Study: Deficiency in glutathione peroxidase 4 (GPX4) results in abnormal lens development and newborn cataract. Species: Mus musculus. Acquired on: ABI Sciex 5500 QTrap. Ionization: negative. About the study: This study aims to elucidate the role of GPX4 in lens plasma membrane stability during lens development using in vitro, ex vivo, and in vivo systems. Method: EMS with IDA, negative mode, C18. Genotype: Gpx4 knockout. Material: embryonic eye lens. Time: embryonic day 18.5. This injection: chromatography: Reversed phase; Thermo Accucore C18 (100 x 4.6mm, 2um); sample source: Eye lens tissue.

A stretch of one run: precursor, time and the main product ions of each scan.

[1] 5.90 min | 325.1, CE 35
m/z (Th)	relative abundance
128.3	54
172.4	49
216.5	51
218.6	61
220.5	131
262.3	102
264.3	129
284.4	168
304.4	999
306.7	56

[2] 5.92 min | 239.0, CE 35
m/z (Th)	relative abundance
154.4	929
170.3	589
174.4	222
178.4	465
190.3	286
194.3	999
198.4	740
218.4	556
221.0	211
222.4	518

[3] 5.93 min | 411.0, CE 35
m/z (Th)	relative abundance
240.5	195
302.4	356
304.4	247
306.4	230
310.4	270
330.5	356
350.3	849
370.4	844
390.4	999
392.4	224

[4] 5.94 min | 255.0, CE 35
m/z (Th)	relative abundance
142.4	675
152.3	538
166.3	376
168.2	239
170.3	666
186.5	239
194.4	444
214.4	914
234.4	999
236.6	239

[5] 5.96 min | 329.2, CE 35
m/z (Th)	relative abundance
112.3	258
174.4	222
200.4	242
202.3	242
204.2	201
218.3	247
264.5	201
282.5	314
288.4	278
308.4	999

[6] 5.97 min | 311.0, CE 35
m/z (Th)	relative abundance
186.2	290
222.5	500
226.4	360
230.4	325
240.5	314
246.3	406
270.3	790
274.3	406
290.4	999
292.2	708

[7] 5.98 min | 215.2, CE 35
m/z (Th)	relative abundance
116.0	169
154.3	580
155.5	282
156.3	999
157.0	588
158.9	40
194.4	266
195.2	48

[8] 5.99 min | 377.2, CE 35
m/z (Th)	relative abundance
228.4	210
272.3	258
292.4	280
314.2	232
316.4	600
328.5	250
336.4	780
356.5	999
358.5	237
360.6	438

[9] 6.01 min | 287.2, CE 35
m/z (Th)	relative abundance
116.4	197
132.4	999
182.4	309
200.4	61
202.4	99
226.6	137
232.4	377
240.6	205
246.5	210
266.5	205

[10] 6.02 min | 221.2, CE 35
m/z (Th)	relative abundance
114.1	138
132.2	383
148.3	170
154.3	786
156.2	999
160.2	234
174.2	202
176.4	542
180.3	904
192.4	744

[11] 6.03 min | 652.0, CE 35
m/z (Th)	relative abundance
314.6	256
322.6	186
356.6	203
427.4	380
463.4	362
487.5	195
521.5	212
571.5	195
631.7	230
651.7	999

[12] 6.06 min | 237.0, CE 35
m/z (Th)	relative abundance
104.1	142
132.2	273
148.3	90
152.3	460
170.2	121
172.5	62
177.1	76
196.3	173
208.6	204
216.3	999

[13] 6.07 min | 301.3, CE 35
m/z (Th)	relative abundance
156.3	469
176.3	375
196.3	416
198.2	526
216.5	314
232.3	507
240.5	999
254.7	310
260.4	526
280.3	340

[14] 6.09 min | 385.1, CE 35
m/z (Th)	relative abundance
188.4	280
260.4	398
280.5	223
300.4	462
304.4	540
316.3	402
324.3	682
340.6	270
344.4	756
364.4	999

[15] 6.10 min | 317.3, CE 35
m/z (Th)	relative abundance
168.2	142
212.4	120
224.7	227
238.4	120
248.3	163
256.8	137
266.3	347
270.6	999
296.2	172
298.2	206

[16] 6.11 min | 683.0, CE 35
m/z (Th)	relative abundance
311.7	422
318.4	422
438.4	448
450.5	500
458.4	435
478.5	756
498.5	551
602.6	999
622.6	589
662.7	551

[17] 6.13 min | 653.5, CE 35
m/z (Th)	relative abundance
302.5	202
336.5	247
356.3	213
372.7	359
376.7	202
384.6	292
453.3	337
593.6	236
632.7	326
653.7	999

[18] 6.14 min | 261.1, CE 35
m/z (Th)	relative abundance
154.4	112
156.5	143
162.3	46
196.5	49
214.5	999
215.3	158
216.4	58
220.3	137
240.4	191
261.0	91

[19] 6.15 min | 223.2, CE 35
m/z (Th)	relative abundance
120.3	239
154.4	306
155.3	276
158.3	902
174.6	254
176.5	306
178.3	425
182.4	783
194.7	820
202.4	999

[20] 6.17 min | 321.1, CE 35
m/z (Th)	relative abundance
216.5	438
232.4	405
236.3	506
240.5	333
252.4	393
254.5	225
260.3	377
274.3	221
280.4	642
300.4	999

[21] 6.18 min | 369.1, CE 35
m/z (Th)	relative abundance
204.4	189
224.3	129
244.4	291
264.3	249
288.5	159
300.6	999
304.4	120
308.4	351
328.4	576
348.4	411

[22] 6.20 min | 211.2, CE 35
m/z (Th)	relative abundance
104.4	238
136.4	336
146.3	383
155.3	243
164.5	233
166.4	869
170.4	724
182.5	233
190.5	999
192.4	149

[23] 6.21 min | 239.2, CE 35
m/z (Th)	relative abundance
130.3	127
150.4	276
152.2	138
154.2	895
170.4	535
178.4	204
194.5	999
198.3	663
218.5	453
222.3	442

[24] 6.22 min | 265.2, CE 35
m/z (Th)	relative abundance
109.5	295
129.7	143
178.3	152
180.2	295
196.4	133
216.5	457
220.6	286
224.3	428
244.4	999
246.1	143

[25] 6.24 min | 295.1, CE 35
m/z (Th)	relative abundance
190.4	546
206.3	286
210.4	411
212.3	277
226.2	260
230.4	520
234.2	269
234.6	420
254.4	999
274.3	932

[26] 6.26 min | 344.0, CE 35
m/z (Th)	relative abundance
191.4	112
213.4	124
239.6	152
255.5	136
263.4	150
283.4	120
297.5	999
303.5	597
315.5	124
323.5	483

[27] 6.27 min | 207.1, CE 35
m/z (Th)	relative abundance
118.3	186
136.4	95
142.4	144
146.4	106
162.4	999
166.3	281
178.4	99
186.4	482
187.2	72
207.4	194

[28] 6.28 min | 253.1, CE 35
m/z (Th)	relative abundance
124.3	250
162.5	384
166.6	269
168.5	634
188.4	230
192.0	346
204.3	999
208.4	365
212.4	403
232.3	672

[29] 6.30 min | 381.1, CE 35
m/z (Th)	relative abundance
132.0	117
212.4	125
256.4	301
296.8	139
300.3	520
312.4	176
320.4	545
334.7	134
340.5	999
360.4	623

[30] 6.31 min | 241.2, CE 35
m/z (Th)	relative abundance
110.5	149
112.3	132
116.4	454
132.4	999
154.2	322
156.3	545
174.4	116
196.4	396
200.4	239
220.6	586

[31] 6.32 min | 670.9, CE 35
m/z (Th)	relative abundance
314.3	417
348.5	216
378.4	359
406.4	201
420.5	237
442.4	259
486.5	273
590.7	208
650.6	467
670.8	999

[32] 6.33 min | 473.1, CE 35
m/z (Th)	relative abundance
308.4	383
316.3	415
324.5	372
328.5	999
336.2	308
352.3	255
368.7	340
392.2	340
432.4	457
452.5	839

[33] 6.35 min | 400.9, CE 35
m/z (Th)	relative abundance
256.4	283
276.4	360
300.4	571
312.5	317
316.5	725
340.3	840
356.4	317
360.5	759
371.6	235
380.3	999

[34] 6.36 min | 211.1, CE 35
m/z (Th)	relative abundance
114.6	179
138.4	185
140.2	231
142.3	199
146.3	298
155.5	218
163.0	179
166.3	311
170.3	999
190.3	688

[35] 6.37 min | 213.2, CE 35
m/z (Th)	relative abundance
122.2	75
128.5	226
150.4	63
152.2	88
164.4	88
168.4	295
172.4	207
192.4	798
197.3	999
213.5	440

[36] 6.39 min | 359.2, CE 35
m/z (Th)	relative abundance
178.5	165
254.4	742
274.4	250
278.6	243
298.2	492
312.7	204
316.5	601
318.5	999
322.5	126
338.5	889

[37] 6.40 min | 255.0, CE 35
m/z (Th)	relative abundance
142.2	176
143.2	140
152.4	417
166.3	126
170.3	999
174.3	135
194.3	186
194.9	161
214.3	432
234.5	251

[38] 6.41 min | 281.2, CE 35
m/z (Th)	relative abundance
176.4	566
192.3	254
196.2	503
216.5	630
220.5	681
232.2	242
236.2	204
240.4	967
260.4	999
261.3	159

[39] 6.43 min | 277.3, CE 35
m/z (Th)	relative abundance
152.5	109
172.7	98
188.3	167
192.3	999
216.4	407
232.6	269
236.4	236
256.3	309
257.6	276
258.4	120

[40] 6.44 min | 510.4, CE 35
m/z (Th)	relative abundance
232.3	671
303.5	999
314.2	417
325.5	939
366.5	552
386.4	671
390.3	656
429.3	701
469.3	462
510.5	671

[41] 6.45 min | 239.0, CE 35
m/z (Th)	relative abundance
134.5	225
154.3	362
155.0	107
166.2	114
170.3	154
178.5	171
194.6	670
198.4	288
218.3	365
222.4	999

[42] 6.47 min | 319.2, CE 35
m/z (Th)	relative abundance
182.5	172
186.4	122
194.3	294
214.4	286
234.3	297
238.4	172
250.1	130
258.4	137
278.5	377
298.2	999

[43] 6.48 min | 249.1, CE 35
m/z (Th)	relative abundance
144.1	222
160.9	111
164.3	471
176.5	666
184.1	250
188.1	305
188.7	194
204.8	389
228.2	999
228.8	111

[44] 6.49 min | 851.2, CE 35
m/z (Th)	relative abundance
308.5	666
350.4	380
436.4	428
452.5	595
562.9	785
580.7	452
600.5	571
722.4	999
730.6	523
850.9	738

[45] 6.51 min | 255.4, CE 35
m/z (Th)	relative abundance
110.2	310
146.4	310
164.2	207
166.6	597
170.4	850
194.8	207
210.2	459
214.3	609
215.8	344
234.3	999

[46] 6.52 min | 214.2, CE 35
m/z (Th)	relative abundance
130.6	46
155.4	999
156.4	92
157.2	89

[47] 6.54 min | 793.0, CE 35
m/z (Th)	relative abundance
310.5	404
314.5	547
412.3	349
488.7	341
608.6	523
652.6	380
712.6	325
732.8	468
772.8	539
792.8	999

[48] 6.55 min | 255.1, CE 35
m/z (Th)	relative abundance
104.3	203
120.3	191
142.3	222
170.5	999
186.3	271
190.4	191
194.5	277
210.6	444
214.5	290
234.3	636

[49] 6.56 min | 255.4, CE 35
m/z (Th)	relative abundance
142.3	353
150.4	402
170.3	999
171.0	402
190.1	287
194.4	517
210.5	495
214.4	636
234.3	804
255.4	420

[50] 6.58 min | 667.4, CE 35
m/z (Th)	relative abundance
254.6	999
255.9	40
410.4	33

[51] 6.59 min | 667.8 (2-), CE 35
m/z (Th)	relative abundance
254.6	999
428.6	42

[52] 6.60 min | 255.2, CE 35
m/z (Th)	relative abundance
142.6	77
152.6	307
170.4	999
194.2	154
214.3	769
234.4	179

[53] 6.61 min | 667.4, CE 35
m/z (Th)	relative abundance
254.5	999
255.4	103
428.7	54
667.1	396

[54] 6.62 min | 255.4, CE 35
m/z (Th)	relative abundance
142.3	128
170.7	77
195.5	410
214.4	615
234.5	999

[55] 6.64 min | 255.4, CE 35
m/z (Th)	relative abundance
150.3	414
170.4	999
174.5	341
194.2	829
208.9	622
210.8	439
211.1	402
214.3	683
234.3	999
255.4	426

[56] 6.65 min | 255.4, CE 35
m/z (Th)	relative abundance
142.2	214
146.9	241
152.4	491
167.2	241
170.2	259
170.7	732
208.4	205
214.4	999
215.6	267
234.6	330

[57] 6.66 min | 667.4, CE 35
m/z (Th)	relative abundance
254.6	999
255.6	130

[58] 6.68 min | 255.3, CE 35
m/z (Th)	relative abundance
148.3	130
152.3	554
154.3	152
170.3	999
188.6	130
194.6	358
210.7	261
214.1	282
214.6	402
234.5	782

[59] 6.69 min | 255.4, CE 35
m/z (Th)	relative abundance
150.5	159
166.3	405
170.3	999
171.2	753
192.3	188
194.3	449
210.5	594
214.3	594
234.4	637
236.4	232

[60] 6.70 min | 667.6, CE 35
m/z (Th)	relative abundance
254.5	999
255.5	44
428.7	42
667.2	410

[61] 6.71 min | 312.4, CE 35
m/z (Th)	relative abundance
311.7	999

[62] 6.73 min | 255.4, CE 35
m/z (Th)	relative abundance
104.3	446
152.3	978
170.2	999
170.9	383
183.7	340
190.4	765
195.3	361
214.5	446
234.8	404
255.6	574

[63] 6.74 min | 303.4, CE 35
m/z (Th)	relative abundance
154.1	678
178.9	267
196.4	999
196.9	766
242.2	143
259.9	107
274.3	125

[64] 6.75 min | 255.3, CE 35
m/z (Th)	relative abundance
104.3	266
142.2	457
170.3	999
182.4	181
186.3	200
190.4	171
194.3	552
210.5	285
214.3	657
234.2	657

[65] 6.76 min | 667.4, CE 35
m/z (Th)	relative abundance
254.5	999
255.6	55
428.7	56
667.2	301

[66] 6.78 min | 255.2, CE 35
m/z (Th)	relative abundance
108.5	200
170.0	699
170.6	999
180.1	266
186.3	166
206.3	133

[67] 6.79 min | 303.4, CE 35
m/z (Th)	relative abundance
154.2	176
196.4	999
256.4	256
282.3	112

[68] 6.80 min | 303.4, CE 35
m/z (Th)	relative abundance
154.5	383
196.3	999
238.2	57
238.5	170
239.2	142
256.3	50

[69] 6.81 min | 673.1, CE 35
m/z (Th)	relative abundance
304.4	217
354.2	289
364.3	241
392.4	343
418.6	283
428.4	253
448.4	397
468.5	385
626.9	289
672.7	999

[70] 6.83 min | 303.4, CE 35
m/z (Th)	relative abundance
154.3	654
196.4	999
224.2	86
238.5	707
256.1	86

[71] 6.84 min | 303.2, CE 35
m/z (Th)	relative abundance
154.3	482
196.4	999
197.1	134
238.4	201
256.4	139

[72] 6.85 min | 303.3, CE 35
m/z (Th)	relative abundance
154.3	999
155.0	142
158.2	33
196.3	362

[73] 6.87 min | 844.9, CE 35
m/z (Th)	relative abundance
302.6	999
314.1	465
360.5	430
556.9	362
560.3	396
640.6	844
684.8	362
804.9	430
824.9	448
845.0	930

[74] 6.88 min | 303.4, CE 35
m/z (Th)	relative abundance
154.2	726
155.2	180
196.3	999
198.1	246
238.2	100
238.9	40
303.5	613

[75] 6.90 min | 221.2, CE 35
m/z (Th)	relative abundance
132.6	86
136.2	65
154.3	255
156.3	999
161.4	65
174.3	363
174.9	57
176.4	43
180.5	212
200.3	133

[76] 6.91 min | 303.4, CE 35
m/z (Th)	relative abundance
154.3	435
196.3	788
198.1	46
215.2	21
238.4	120
239.7	21
254.2	17
256.5	186
303.7	999

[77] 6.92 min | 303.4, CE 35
m/z (Th)	relative abundance
154.4	172
196.4	513
197.3	256
238.3	167
256.2	27
256.8	31
303.8	999

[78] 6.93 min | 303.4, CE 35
m/z (Th)	relative abundance
154.3	941
155.1	58
196.4	999
238.3	371
256.3	195
257.3	29

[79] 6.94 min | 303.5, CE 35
m/z (Th)	relative abundance
196.1	999
256.2	500

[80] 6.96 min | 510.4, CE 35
m/z (Th)	relative abundance
288.4	57
289.8	68
302.4	71
376.6	139
390.6	295
391.6	999
392.9	153
402.6	181
403.7	952
463.9	53

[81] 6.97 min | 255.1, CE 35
m/z (Th)	relative abundance
132.5	302
152.4	389
170.4	765
186.2	208
190.4	255
194.3	536
195.1	221
208.3	235
214.4	999
234.5	509

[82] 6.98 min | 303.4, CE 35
m/z (Th)	relative abundance
153.9	37
154.4	549
194.3	121
196.4	999
238.4	199
256.0	50
256.8	96
303.6	921

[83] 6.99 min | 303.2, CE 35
m/z (Th)	relative abundance
154.3	396
154.9	61
196.3	999
238.5	212
256.4	161
258.6	121

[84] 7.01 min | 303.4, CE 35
m/z (Th)	relative abundance
154.3	305
196.3	999
198.8	33
238.4	126
238.9	26
256.4	120

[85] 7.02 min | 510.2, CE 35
m/z (Th)	relative abundance
375.5	38
376.6	100
389.1	29
390.7	372
391.6	967
392.8	43
402.6	250
403.6	999
404.8	31
494.8	67

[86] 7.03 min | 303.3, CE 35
m/z (Th)	relative abundance
154.3	206
196.5	879
238.2	96
256.3	69
256.7	220
282.4	165
303.7	999

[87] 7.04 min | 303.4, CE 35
m/z (Th)	relative abundance
154.3	382
196.3	999
256.2	26
256.7	61
301.9	104
303.6	382

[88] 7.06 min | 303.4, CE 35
m/z (Th)	relative abundance
154.3	809
174.0	89
195.8	76
196.4	999
196.8	51
197.3	430
238.4	531

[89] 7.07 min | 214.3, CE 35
m/z (Th)	relative abundance
155.4	999
156.1	208
157.3	79

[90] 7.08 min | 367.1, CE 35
m/z (Th)	relative abundance
148.4	207
218.3	184
222.3	347
282.6	179
306.4	917
320.5	227
322.8	323
326.4	637
346.5	999
348.6	415

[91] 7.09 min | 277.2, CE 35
m/z (Th)	relative abundance
145.4	415
188.5	348
192.3	808
192.8	393
208.3	365
212.2	309
216.5	797
228.4	359
236.3	578
256.3	999

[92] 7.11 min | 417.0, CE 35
m/z (Th)	relative abundance
272.4	490
312.3	354
316.4	655
328.7	359
336.5	602
352.4	315
356.4	966
372.6	999
376.4	791
396.4	805

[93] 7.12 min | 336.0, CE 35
m/z (Th)	relative abundance
118.2	999
162.2	383
211.6	177
231.6	89
233.4	112
255.3	257
275.4	430
302.6	210
307.5	131
315.6	448

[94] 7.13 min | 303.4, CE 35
m/z (Th)	relative abundance
154.1	252
196.3	999
238.4	187
256.2	33
303.7	775

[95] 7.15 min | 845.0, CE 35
m/z (Th)	relative abundance
324.6	444
388.6	458
491.5	624
506.6	472
520.5	416
582.6	999
620.6	472
680.7	513
824.8	680
844.7	874

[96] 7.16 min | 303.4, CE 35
m/z (Th)	relative abundance
154.1	276
154.4	999
178.4	143
196.4	209
236.1	133
238.4	143

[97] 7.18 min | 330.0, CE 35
m/z (Th)	relative abundance
112.2	264
171.4	172
241.5	167
245.3	176
283.5	211
285.6	220
289.3	286
301.5	136
309.5	999
311.4	185

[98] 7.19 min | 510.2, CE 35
m/z (Th)	relative abundance
197.4	90
298.8	73
311.6	136
376.7	120
390.7	362
391.6	650
402.5	199
403.6	999
441.8	98
489.5	84

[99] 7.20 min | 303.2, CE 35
m/z (Th)	relative abundance
154.4	347
170.1	76
196.3	999
197.2	218
222.6	129
238.5	126
256.4	113
282.4	96

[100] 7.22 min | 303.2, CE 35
m/z (Th)	relative abundance
154.3	386
196.3	999
214.2	29
238.4	185
242.2	21
256.5	115

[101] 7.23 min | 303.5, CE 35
m/z (Th)	relative abundance
154.4	770
158.2	81
196.3	999
197.2	472
238.2	40
239.4	567

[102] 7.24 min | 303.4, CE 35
m/z (Th)	relative abundance
196.3	999

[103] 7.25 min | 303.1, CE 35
m/z (Th)	relative abundance
154.3	321
175.0	38
178.2	53
196.3	999
214.5	78
218.5	78
222.8	31
238.4	159
256.4	116
282.3	36

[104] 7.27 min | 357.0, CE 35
m/z (Th)	relative abundance
152.4	189
192.3	197
232.4	295
242.4	250
252.3	288
274.3	386
310.5	257
316.4	976
336.4	999
338.2	454

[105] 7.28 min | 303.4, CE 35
m/z (Th)	relative abundance
136.1	20
154.3	346
196.3	999
238.4	146
256.2	60
262.1	136

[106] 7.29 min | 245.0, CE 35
m/z (Th)	relative abundance
136.4	173
140.2	226
176.4	273
180.2	893
184.4	353
196.2	226
200.3	193
204.3	999
216.4	606
224.4	659

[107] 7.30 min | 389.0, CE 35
m/z (Th)	relative abundance
282.4	185
300.3	278
304.5	290
308.4	511
328.4	999
340.6	188
342.6	195
348.4	549
368.5	539
370.5	192

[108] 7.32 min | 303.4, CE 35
m/z (Th)	relative abundance
154.3	319
158.2	24
196.3	595
222.0	48
238.2	181
256.1	14
257.3	14
303.7	999

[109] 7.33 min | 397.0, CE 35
m/z (Th)	relative abundance
232.3	168
272.4	250
292.4	149
308.3	157
310.5	237
316.4	667
328.5	175
336.5	351
356.4	882
376.4	999

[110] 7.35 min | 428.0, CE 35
m/z (Th)	relative abundance
170.4	308
171.5	999
172.2	145
255.6	177
303.6	448
327.4	271
367.5	159
387.4	187
407.4	345
409.4	145

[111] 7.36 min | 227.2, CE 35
m/z (Th)	relative abundance
138.4	113
142.2	999
162.4	710
166.1	134
178.3	206
182.4	328
186.2	166
198.5	123
206.4	273
227.4	81

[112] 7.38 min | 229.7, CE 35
m/z (Th)	relative abundance
127.2	179
141.4	47
167.3	269
183.2	151
185.2	85
189.5	71
201.7	28
209.3	127
211.4	75
229.4	999

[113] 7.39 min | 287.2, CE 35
m/z (Th)	relative abundance
112.2	110
116.4	208
132.4	999
134.0	85
182.2	170
216.4	85
226.4	129
232.2	211
240.8	117
266.3	164

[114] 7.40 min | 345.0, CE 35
m/z (Th)	relative abundance
154.3	73
171.5	118
196.4	443
238.3	999
239.5	53
284.3	24
298.5	269
300.5	24
304.3	93
324.5	148

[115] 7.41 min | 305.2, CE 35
m/z (Th)	relative abundance
180.5	303
196.5	290
198.3	322
216.4	226
220.3	490
224.5	258
240.6	309
244.4	999
264.3	355
284.4	490

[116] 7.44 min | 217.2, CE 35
m/z (Th)	relative abundance
112.3	263
132.5	175
140.2	97
152.4	359
155.2	120
156.3	396
172.4	157
176.3	203
196.2	999
198.2	304

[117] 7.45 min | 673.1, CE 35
m/z (Th)	relative abundance
306.5	705
402.4	822
422.5	632
428.4	661
430.3	632
448.3	808
468.5	661
488.4	999
508.4	940
528.5	984

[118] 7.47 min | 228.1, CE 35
m/z (Th)	relative abundance
144.1	200
155.3	266
179.2	799
181.5	166
183.3	500
199.2	599
200.1	999
